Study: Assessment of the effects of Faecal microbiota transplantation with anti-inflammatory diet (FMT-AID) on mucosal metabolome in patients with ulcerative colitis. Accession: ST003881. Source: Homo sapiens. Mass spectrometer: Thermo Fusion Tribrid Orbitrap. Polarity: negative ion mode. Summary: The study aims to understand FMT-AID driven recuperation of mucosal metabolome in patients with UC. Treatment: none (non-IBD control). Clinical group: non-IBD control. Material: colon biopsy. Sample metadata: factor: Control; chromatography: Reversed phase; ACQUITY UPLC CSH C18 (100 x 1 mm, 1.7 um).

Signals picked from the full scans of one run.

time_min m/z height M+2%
10.64 464.2908 5.5e4 -
10.64 582.3791 5.5e4 -
10.64 465.3364 4.1e4 -
10.64 397.1694 3.1e4 -
10.64 549.2927 2.7e4 -
10.64 562.2465 2.4e4 -
10.64 618.2492 2.2e4 -
10.64 467.2999 2.1e4 -
10.67 683.3385 2.4e5 -
10.67 614.3823 1.7e5 -
10.67 305.1765 1.5e5 -
10.67 116.0787 5.0e4 -
10.67 606.3037 3.4e4 -
10.67 116.0800 2.8e4 -
10.67 475.3084 2.4e4 -
10.67 528.2879 2.3e4 -
10.67 453.1811 1.7e4 -
10.70 496.3420 2.0e5 -
10.70 418.3102 1.5e5 31
10.70 373.2367 8.5e4 -
10.70 135.8946 8.2e4 -
10.70 587.3633 7.4e4 -
10.70 445.3295 7.1e4 -
10.70 333.1843 6.9e4 -
10.70 644.4123 6.0e4 -
10.70 589.3900 5.3e4 -
10.70 675.3367 5.0e4 -
10.70 428.3390 3.6e4 -
10.70 341.2258 3.4e4 -
10.70 403.1799 3.1e4 -
10.70 424.1485 3.0e4 -
10.70 441.2234 2.9e4 -
10.70 606.3807 2.5e4 -
10.70 579.3617 2.5e4 -
10.73 554.4799 2.6e5 6
10.73 136.8916 2.6e5 -
10.73 269.2125 2.5e5 -
10.73 447.3337 1.9e5 -
10.73 594.3968 1.8e5 -
10.73 571.4702 1.5e5 -
10.73 301.2388 1.3e5 -
10.73 239.0598 1.2e5 -
10.73 353.1644 9.7e4 -
10.73 374.1327 9.5e4 -
10.73 592.2681 8.0e4 -
10.73 442.1675 7.6e4 -
10.73 500.2968 6.6e4 -
10.73 437.3044 5.0e4 -
10.73 132.9001 3.4e4 -
10.73 476.2954 3.4e4 -
10.73 624.2047 3.3e4 -
10.73 335.2962 2.7e4 -
10.73 376.1299 2.6e4 -
10.73 299.0314 2.4e4 -
10.73 137.8917 2.3e4 -
10.73 526.4491 2.2e4 -
10.73 314.9888 2.1e4 -
10.73 610.3911 2.0e4 -
10.73 361.0308 1.7e4 -
10.73 165.0192 1.3e4 -
10.76 600.2045 2.3e5 -
10.76 429.1746 2.2e5 -
10.76 494.3261 1.6e5 -
10.76 317.2126 1.4e5 -
10.76 576.2045 1.3e5 -
10.76 323.2207 7.0e4 -
10.76 365.2258 5.6e4 -
10.76 636.2539 4.7e4 -
10.76 391.2084 3.5e4 -
10.76 558.2385 3.3e4 -
10.76 125.0694 3.2e4 -
10.76 384.1619 2.5e4 -
10.76 370.1827 2.0e4 -
10.76 311.2957 1.6e4 -
10.79 436.3439 1.8e5 -
10.79 640.4262 1.7e5 10
10.79 397.2366 1.3e5 -
10.79 544.4512 1.2e5 27
10.79 243.1967 8.7e4 -
10.79 403.1644 6.4e4 -
10.79 400.1565 5.8e4 -
10.79 363.2546 4.6e4 -
10.79 532.3414 4.4e4 -
10.79 285.2590 4.3e4 -
10.79 750.5309 2.2e4 -
10.79 613.3988 2.1e4 -
10.79 180.0301 1.9e4 -
10.82 774.4201 2.1e5 -
10.82 438.2634 1.5e5 -
10.82 335.2364 1.2e5 -
10.82 489.2615 9.7e4 -
10.82 612.3317 7.3e4 -
10.82 524.3733 6.4e4 -
10.82 333.2804 6.3e4 -
10.82 399.1852 5.5e4 -
10.82 562.3894 5.0e4 -
10.82 745.5518 4.9e4 -
10.82 522.3941 4.0e4 -
10.82 337.2334 3.5e4 -
10.82 351.1869 3.0e4 -
